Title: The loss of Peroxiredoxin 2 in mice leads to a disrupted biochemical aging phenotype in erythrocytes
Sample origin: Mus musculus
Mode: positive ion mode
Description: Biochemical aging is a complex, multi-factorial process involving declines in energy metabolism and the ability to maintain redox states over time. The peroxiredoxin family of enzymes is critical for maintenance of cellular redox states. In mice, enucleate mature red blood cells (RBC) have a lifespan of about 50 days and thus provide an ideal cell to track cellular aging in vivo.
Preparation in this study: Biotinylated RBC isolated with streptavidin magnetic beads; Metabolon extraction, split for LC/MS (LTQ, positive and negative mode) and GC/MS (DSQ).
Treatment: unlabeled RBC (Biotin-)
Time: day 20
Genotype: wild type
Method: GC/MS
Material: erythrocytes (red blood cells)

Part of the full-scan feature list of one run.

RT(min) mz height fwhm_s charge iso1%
3.68 101.3 1.0e5 2 - -
3.69 129.3 1.0e5 1 - -
3.70 265.0 3.0e5 1 1 21
3.70 193.1 2.0e5 2 - -
3.70 105.0 1.8e5 1 - -
3.70 187.8 1.4e5 2 - -
3.70 249.2 1.3e5 1 - -
3.70 209.1 9.3e4 3 - -
3.70 252.0 7.3e4 2 - -
3.70 54.1 9.4e4 2 - -
3.70 96.1 8.9e4 3 - -
3.70 83.3 8.3e4 3 - -
3.70 64.2 7.2e4 2 - -
3.71 145.7 8.5e4 5 - -
3.72 143.2 6.8e4 2 - -
3.72 95.1 6.5e4 2 - -
3.72 175.2 2.8e5 2 - -
3.72 206.4 2.4e5 3 - -
3.72 131.1 2.3e5 1 - -
3.72 208.1 2.0e5 5 - -
3.72 119.1 1.6e5 2 - -
3.72 117.0 1.5e5 1 - -
3.72 132.2 1.5e5 2 - -
3.72 134.1 1.5e5 1 - -
3.72 190.2 1.4e5 2 - -
3.72 118.1 1.4e5 2 - -
3.72 146.4 1.3e5 4 - -
3.72 203.9 1.0e5 2 - -
3.72 176.3 9.7e4 1 - -
3.72 177.1 8.7e4 2 - -
3.72 67.0 6.5e4 1 - -
3.72 82.2 6.5e4 2 - -
3.72 174.0 1.9e5 2 - -
3.72 103.0 1.0e5 2 - -
3.72 145.0 8.9e4 2 - -
3.72 218.0 8.1e4 2 - -
3.72 217.2 7.2e4 1 - -
3.73 102.1 7.8e4 2 - -
3.74 99.7 6.8e4 3 - -
3.75 100.2 1.5e5 2 - -
3.75 117.0 6.7e4 1 - -
3.77 96.0 8.7e4 4 - -
3.77 78.9 6.7e4 3 - -
3.77 126.0 2.1e5 2 1 7
3.77 103.0 7.9e4 1 - -
3.78 105.0 1.3e5 1 - -
3.78 281.7 9.2e4 2 - -
3.81 125.2 7.7e4 2 - -
3.81 133.3 6.7e4 3 - -
3.81 141.1 9.3e4 4 - -
3.82 187.9 2.7e5 2 - -
3.83 189.2 8.8e4 4 - -
3.83 70.8 7.8e4 2 - -
3.83 116.1 9.8e4 1 - -
3.83 158.1 7.3e4 1 - -
3.84 190.1 7.8e4 2 - -
3.84 140.8 6.7e4 1 - -
3.85 145.5 7.6e4 2 - -
3.85 265.1 7.0e4 2 - -
3.85 117.1 6.7e4 2 - -
3.86 206.5 1.3e5 2 - -
3.86 146.2 9.2e4 6 - -
3.86 149.1 9.1e4 1 - -
3.86 171.1 6.6e4 1 - -
3.86 142.1 1.5e5 1 - -
3.86 190.6 1.0e5 2 - -
3.87 283.1 7.6e4 2 - -
3.88 182.5 2.2e5 2 - -
3.88 99.2 7.6e4 2 - -
3.89 181.9 2.0e5 1 - -
3.89 197.0 9.7e4 2 - -
3.89 52.1 8.9e4 2 - -
3.89 55.1 3.0e5 1 - -
3.89 54.1 2.9e5 1 - -
3.89 113.2 2.1e5 2 - -
3.89 97.1 2.1e5 1 - -
3.89 51.1 1.6e5 2 - -
3.89 96.0 1.5e5 1 - -
3.89 99.6 1.3e5 2 - -
3.89 124.5 1.3e5 1 - -
3.89 106.1 1.2e5 1 - -
3.89 83.6 7.8e4 2 - -
3.89 94.1 6.5e4 1 - -
3.89 68.1 3.1e5 1 - -
3.89 125.3 2.9e5 1 - -
3.89 133.2 1.3e5 1 1 16
3.89 154.1 1.3e5 1 - -
3.89 96.8 1.2e5 2 - -
3.89 50.3 8.0e4 3 - -
3.89 67.0 7.9e4 2 - -
3.89 83.1 6.7e4 2 - -
3.90 208.1 1.7e5 6 - -
3.91 105.1 2.6e5 1 - -
3.91 104.1 9.9e4 2 - -
3.91 103.0 7.4e4 2 - -
3.91 120.1 2.7e5 2 - -
3.91 280.7 2.0e5 1 - -
3.91 119.2 1.3e5 1 - -
3.91 206.4 1.1e5 3 - -
3.92 66.1 8.1e4 4 - -
3.93 54.0 8.6e4 1 - -
3.94 149.2 9.6e4 2 - -
3.94 248.2 8.8e4 2 - -
3.94 131.1 7.6e4 2 - -
3.94 194.2 7.2e4 2 - -
3.95 99.6 7.7e4 2 - -
3.96 157.3 3.0e5 1 1 21
3.97 190.8 8.3e4 4 - -
3.97 143.0 6.4e4 3 - -
3.98 149.1 1.1e5 1 - -
3.98 221.3 8.6e4 2 - -
3.99 169.9 6.9e4 3 - -
3.99 190.3 6.5e4 3 - -
3.99 205.4 6.7e4 3 - -
4.01 281.1 1.9e5 3 - -
4.01 251.1 9.8e4 1 1 18
4.02 209.1 1.1e5 3 - -
4.03 66.2 7.5e4 1 - -
4.03 125.5 1.6e5 2 - -
4.03 96.4 7.0e4 3 - -
4.03 140.4 6.9e4 1 - -
4.03 70.1 3.2e5 1 - -
4.03 98.1 2.1e5 1 - -
4.03 55.2 1.8e5 1 - -
4.03 84.2 1.1e5 2 - -
4.03 113.2 1.1e5 1 - -
4.03 141.1 1.0e5 2 - -
4.03 112.1 7.9e4 1 - -
4.03 155.9 7.4e4 1 - -
4.03 52.1 7.2e4 2 - -
4.03 79.1 7.0e4 1 - -
4.03 53.0 6.4e4 2 - -
4.04 57.1 1.5e5 2 - -
4.04 68.1 1.4e5 2 - -
4.04 54.1 1.2e5 1 - -
4.04 85.1 1.1e5 2 - -
4.04 96.0 8.5e4 4 - -
4.04 67.1 7.3e4 2 - -
4.06 248.2 1.2e5 1 - -
4.07 247.9 9.3e4 1 - -
4.08 103.3 7.0e4 2 - -
4.08 171.8 8.1e4 1 - -
4.08 224.1 3.3e5 1 1 24
4.08 86.1 3.2e5 1 - -
4.08 261.4 3.1e5 1 - -
4.08 173.0 2.7e5 1 - -
4.08 196.1 2.5e5 1 1 15
4.08 223.1 2.2e5 1 - -
4.08 204.9 2.0e5 2 - -
4.08 87.1 1.7e5 1 - -
4.08 191.3 1.5e5 2 - -
4.08 121.1 1.4e5 1 - -
4.08 129.4 1.3e5 1 - -
4.08 177.1 1.1e5 1 - -
4.08 118.9 1.1e5 2 - -
4.08 220.1 1.1e5 1 - -
4.08 89.0 6.9e4 1 - -
4.09 178.1 3.3e5 1 1 17
4.09 265.3 3.1e5 1 - -
4.09 222.1 2.8e5 1 - -
4.09 144.1 2.2e5 2 - -
4.09 70.0 2.2e5 1 - -
4.09 205.2 2.0e5 1 - -
4.09 316.1 1.9e5 1 1 22
4.09 160.1 1.9e5 1 - -
4.09 137.0 1.7e5 1 - -
4.09 134.2 1.7e5 1 - -
4.09 159.1 1.6e5 1 - -
4.09 189.2 1.6e5 2 - -
4.09 103.0 1.5e5 1 - -
4.09 172.4 1.4e5 1 - -
4.09 66.0 1.3e5 1 - -
4.09 157.2 1.3e5 1 - -
4.09 260.6 1.2e5 1 - -
4.09 116.1 1.2e5 1 - -
4.09 57.1 1.2e5 1 - -
4.09 118.1 1.1e5 2 - -
4.09 85.2 9.8e4 2 - -
4.09 259.9 9.7e4 1 - -
4.09 250.1 9.7e4 2 - -
4.09 206.2 9.5e4 4 - -
4.09 63.0 9.5e4 1 - -
4.09 51.1 9.0e4 1 - -
4.09 104.1 8.6e4 2 - -
4.09 105.1 8.3e4 1 - -
4.09 143.4 7.7e4 1 - -
4.09 60.0 7.5e4 2 - -
4.09 153.9 6.9e4 1 - -
4.09 246.0 6.9e4 1 - -
4.09 52.0 6.9e4 1 - -
4.09 99.0 1.4e5 1 - -
4.09 193.1 1.4e5 2 - -
4.09 122.0 1.2e5 1 - -
4.10 190.3 8.4e4 2 - -
4.11 206.7 2.1e5 1 - -
4.11 187.6 1.0e5 7 - -
4.11 209.1 1.0e5 3 - -
4.11 125.0 7.0e4 1 - -
4.12 68.2 9.3e4 1 - -
4.12 101.9 6.8e4 1 - -
4.13 281.6 9.0e4 2 - -
4.16 205.0 6.6e4 2 - -
4.16 295.2 2.1e5 1 1 31
4.16 191.1 1.2e5 2 - -
4.16 205.8 1.1e5 2 - -
4.16 133.2 8.8e4 2 - -
4.17 282.1 7.8e4 4 - -
4.20 116.2 8.7e4 1 - -
4.20 318.0 2.2e5 1 1 17
4.20 225.1 1.4e5 1 1 15
4.20 132.7 7.8e4 1 - -
4.20 189.2 7.7e4 1 - -
4.22 71.8 1.3e5 3 - -
4.22 114.6 1.1e5 1 - -
4.22 100.1 1.1e5 2 - -
4.22 78.2 7.0e4 3 - -
4.22 115.2 2.2e5 1 - -
4.22 85.2 1.9e5 1 - -
4.22 131.2 1.6e5 1 - -
4.22 56.1 9.9e4 1 - -
4.23 57.0 9.5e4 1 - -
4.23 70.1 8.7e4 5 - -
4.23 55.1 6.7e4 2 - -
4.23 206.2 8.2e4 2 - -
4.23 76.3 1.0e5 2 - -
4.23 172.0 6.5e4 1 - -
4.24 187.3 8.4e4 2 - -
4.24 172.3 9.7e4 1 - -
4.25 120.3 1.4e5 2 - -
4.25 117.2 6.7e4 2 - -
4.25 66.0 6.7e4 2 - -
4.25 96.0 6.5e4 1 - -
4.30 84.1 1.3e5 1 - -
4.30 116.0 8.5e4 2 - -
4.30 65.9 6.6e4 1 - -
4.31 57.1 1.4e5 2 - -
4.31 71.8 1.7e5 1 - -
4.32 295.2 1.6e5 1 - -
4.32 205.4 8.6e4 2 - -
4.34 100.0 1.8e5 1 - -
4.36 129.0 1.9e5 2 - -
4.36 86.2 1.4e5 1 - -
4.36 175.3 1.3e5 2 1 16
4.36 221.2 8.8e4 1 - -
4.36 84.3 7.2e4 2 - -
4.37 70.1 3.2e5 1 - -
4.37 220.2 2.7e5 1 - -
4.37 144.2 2.6e5 1 - -
4.37 57.1 2.5e5 2 - -
4.37 120.1 1.9e5 2 1 10
4.37 56.1 1.7e5 1 - -
4.37 174.9 1.5e5 1 1 14
4.37 203.3 1.5e5 1 - -
4.37 51.1 1.3e5 1 - -
4.37 143.0 1.2e5 2 - -
4.37 100.2 1.2e5 2 - -
4.37 54.1 1.1e5 2 - -
4.37 151.2 9.9e4 2 - -
4.37 114.0 8.8e4 2 - -
4.37 53.0 8.4e4 1 - -
4.37 186.4 7.7e4 1 - -
4.37 104.1 7.0e4 2 - -
4.37 113.2 1.3e5 2 - -
4.43 103.2 7.8e4 1 - -
4.43 222.2 2.2e5 1 - -
4.43 223.3 8.5e4 1 - -
4.43 206.4 9.5e4 2 - -
4.43 132.6 7.8e4 2 - -
4.44 71.5 1.4e5 2 - -
4.44 95.7 6.7e4 2 - -
4.46 71.0 1.6e5 2 - -
4.47 59.0 3.2e5 1 - -
4.47 145.1 9.5e4 2 - -
4.47 180.1 8.4e4 2 - -
4.47 135.2 8.2e4 1 - -
4.47 143.2 7.9e4 3 - -
4.47 115.0 7.2e4 1 - -
4.47 58.1 2.5e5 1 - -
4.47 102.1 2.4e5 2 - -
4.47 189.2 1.8e5 2 - -
4.47 190.2 1.7e5 1 - -
4.47 144.3 1.6e5 1 - -
4.47 101.1 1.6e5 1 - -
4.47 131.2 1.5e5 2 - -
4.47 151.1 1.4e5 2 - -
4.47 177.1 1.4e5 1 - -
4.47 86.1 1.3e5 2 - -
4.47 55.1 1.2e5 1 - -
4.47 57.1 1.2e5 2 - -
4.47 130.2 1.1e5 1 - -
4.47 84.0 1.1e5 1 - -
4.47 287.1 1.1e5 1 1 30
4.47 99.3 1.0e5 2 - -
4.47 87.2 1.0e5 1 - -
4.47 286.2 9.0e4 1 - -
4.47 63.1 8.2e4 1 - -
4.47 218.4 7.7e4 1 - -
4.47 61.1 7.2e4 2 - -
4.47 152.0 6.6e4 2 1 20
4.48 242.2 2.8e5 2 - -
4.48 70.0 2.1e5 1 - -
4.48 133.1 1.3e5 3 - -
4.48 130.9 1.2e5 2 - -
4.48 225.4 9.5e4 2 - -
4.48 176.1 8.7e4 1 - -
4.48 107.0 8.7e4 1 - -
4.48 317.8 8.3e4 1 - -
4.48 145.5 7.2e4 2 - -
4.48 88.1 6.9e4 2 - -
4.48 225.0 2.0e5 1 - -
4.48 119.8 1.7e5 4 - -
4.48 54.3 7.7e4 1 - -
4.48 226.2 7.0e4 1 - -
4.48 318.2 1.7e5 1 1 24
4.49 206.1 7.6e4 2 - -
4.49 221.2 7.4e4 2 - -
4.49 86.3 6.9e4 2 - -
4.51 103.0 7.0e4 3 - -
4.52 146.2 7.2e4 2 - -
4.52 51.0 6.5e4 1 - -
4.53 117.2 7.1e4 1 - -
4.54 143.2 7.2e4 1 - -
4.55 145.9 7.3e4 3 - -
4.55 100.1 7.2e4 1 1 15
4.57 281.1 1.5e5 6 - -
4.58 78.1 1.1e5 2 - -
4.58 65.9 6.9e4 3 - -
4.58 129.1 7.7e4 2 - -
4.58 129.7 7.9e4 2 - -
4.59 120.0 1.5e5 2 1 17
4.59 99.9 9.7e4 2 - -
4.59 56.1 9.7e4 5 - -
4.59 267.1 8.1e4 2 - -
4.59 55.1 7.5e4 2 - -
4.59 126.1 8.4e4 1 - -
4.59 143.2 8.0e4 1 - -
4.60 206.6 1.8e5 4 - -
4.61 209.1 8.9e4 6 - -
4.62 146.0 2.0e5 1 - -
4.62 217.2 1.9e5 1 - -
4.62 59.1 1.5e5 2 1 10
4.62 170.2 8.7e4 1 - -
4.62 57.1 8.7e4 2 - -
4.62 190.1 8.2e4 2 - -
4.62 66.1 1.5e5 2 - -
4.62 133.1 1.0e5 2 - -
4.62 145.2 9.6e4 2 - -
4.62 131.1 8.0e4 3 - -
4.62 218.1 6.7e4 1 - -
4.64 51.0 6.6e4 2 - -
4.65 70.1 2.0e5 2 - -
4.65 187.6 9.4e4 2 - -
4.65 170.0 8.7e4 7 - -
4.65 84.1 6.7e4 6 - -
4.65 163.1 1.9e5 1 - -
4.65 190.1 1.3e5 1 - -
4.66 133.1 1.3e5 2 - -
4.66 280.5 8.1e4 3 - -
4.67 71.5 9.9e4 2 - -
4.67 145.8 1.1e5 2 - -
4.68 77.7 1.0e5 2 - -
4.68 96.1 7.6e4 3 - -
4.70 116.1 2.1e5 1 - -
4.70 142.0 1.8e5 1 - -
4.70 59.1 3.1e5 1 - -
4.70 203.2 3.1e5 1 1 22
4.70 101.1 1.7e5 1 - -
4.70 86.9 1.5e5 2 - -
4.70 103.1 1.2e5 1 - -
4.70 187.1 8.4e4 2 - -
4.70 190.9 7.7e4 3 - -
4.70 100.7 6.8e4 1 - -
4.70 141.4 1.1e5 2 - -
4.70 202.3 7.3e4 1 - -
4.74 182.1 1.1e5 2 - -
4.74 265.0 7.3e4 2 - -
4.75 210.2 2.3e5 2 1 13
4.75 165.1 1.8e5 2 - -
4.75 186.2 1.6e5 2 - -
4.75 89.1 1.5e5 2 - -
4.75 167.9 1.3e5 1 - -
4.75 160.1 1.1e5 3 - -
4.75 209.1 9.8e4 3 - -
4.75 249.1 9.0e4 2 - -
4.75 252.7 8.0e4 1 - -
4.75 93.0 7.8e4 2 - -
4.75 123.9 7.7e4 1 - -
4.75 103.1 3.2e5 2 - -
4.75 193.1 3.1e5 1 - -
4.75 91.0 3.0e5 1 - -
4.75 67.1 2.9e5 1 - -
4.75 66.1 2.7e5 2 - -
4.75 142.0 2.7e5 1 - -
4.75 80.1 2.6e5 1 - -
4.75 101.1 2.6e5 1 - -
4.75 134.1 2.6e5 2 - -
4.75 105.1 2.5e5 2 - -
4.75 109.0 2.4e5 1 - -
4.75 106.1 2.4e5 1 - -
4.75 102.1 2.2e5 2 - -
